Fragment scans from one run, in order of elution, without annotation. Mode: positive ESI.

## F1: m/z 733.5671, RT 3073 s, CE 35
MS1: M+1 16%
strong (>30%): 571.3305 621.4185
medium (5-30%): 453.2853 553.4262 570.3523 599.4343 622.4753 715.4317
weak (<5%): 548.0910 576.6496

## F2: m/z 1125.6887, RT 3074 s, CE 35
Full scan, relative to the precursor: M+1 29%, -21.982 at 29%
strong (>30%): 1066.6638 1067.6033
medium (5-30%): 996.6538 1065.9313 1106.6503 1107.6396
weak (<5%): 995.8267 1038.6895 1039.6433 1097.6594

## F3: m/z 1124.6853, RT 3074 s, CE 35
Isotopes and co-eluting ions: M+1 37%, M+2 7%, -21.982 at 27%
strong (>30%): 1065.6229 1066.6338
medium (5-30%): 995.5278 1105.7551 1106.6505
weak (<5%): 994.4640 1038.5828 1096.7686

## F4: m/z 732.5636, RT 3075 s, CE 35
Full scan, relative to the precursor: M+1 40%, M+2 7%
strong (>30%): 570.3234
medium (5-30%): 552.4258 575.4598 620.4310
weak (<5%): 713.8452

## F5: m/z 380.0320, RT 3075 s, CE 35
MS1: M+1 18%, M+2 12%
strong (>30%): 311.9283

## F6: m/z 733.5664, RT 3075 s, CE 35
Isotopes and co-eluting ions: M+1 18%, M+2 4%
strong (>30%): 571.4211 621.3668
medium (5-30%): 453.3842 553.5137 570.3675 576.4742 599.2057
weak (<5%): 599.8614 612.1333 715.1557

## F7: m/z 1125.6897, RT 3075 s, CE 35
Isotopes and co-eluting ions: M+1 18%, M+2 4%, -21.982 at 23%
strong (>30%): 1066.5632 1067.6025
medium (5-30%): 995.5865 996.5936 1106.5793 1107.6633
weak (<5%): 1038.6416 1039.6055 1096.6741 1097.6416

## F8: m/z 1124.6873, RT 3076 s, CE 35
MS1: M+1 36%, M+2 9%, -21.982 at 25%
strong (>30%): 1065.7350 1066.6302
medium (5-30%): 995.6688 1105.6748 1106.6389
weak (<5%): 994.6523 1038.6328 1067.7177 1096.6018

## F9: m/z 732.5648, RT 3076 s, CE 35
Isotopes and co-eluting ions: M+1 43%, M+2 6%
strong (>30%): 570.3410
medium (5-30%): 552.4668 575.4191 620.4783
weak (<5%): 534.5773 574.4849 619.6550 714.0775 714.9610

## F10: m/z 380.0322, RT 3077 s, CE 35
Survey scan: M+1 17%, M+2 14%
strong (>30%): 311.9194

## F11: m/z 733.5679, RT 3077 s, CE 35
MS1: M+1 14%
strong (>30%): 571.3853 621.4780
medium (5-30%): 553.5328 570.3337 576.3090 599.4576 612.2260 620.8748 693.5584
weak (<5%): 635.5344

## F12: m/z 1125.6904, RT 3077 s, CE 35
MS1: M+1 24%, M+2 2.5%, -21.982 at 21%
strong (>30%): 1066.7712 1067.6560
medium (5-30%): 995.7540 996.6619 1066.0688 1106.6648 1107.6455
weak (<5%): 1039.6028 1096.6072 1097.6531

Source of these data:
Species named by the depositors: Brassica oleracea var. capitata
Mass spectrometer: LTQ-FT (Thermo Fisher Scientific)
This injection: cultivar: K7-705; organism: Brassica oleracea var. capitata; tissue: leaf
Project: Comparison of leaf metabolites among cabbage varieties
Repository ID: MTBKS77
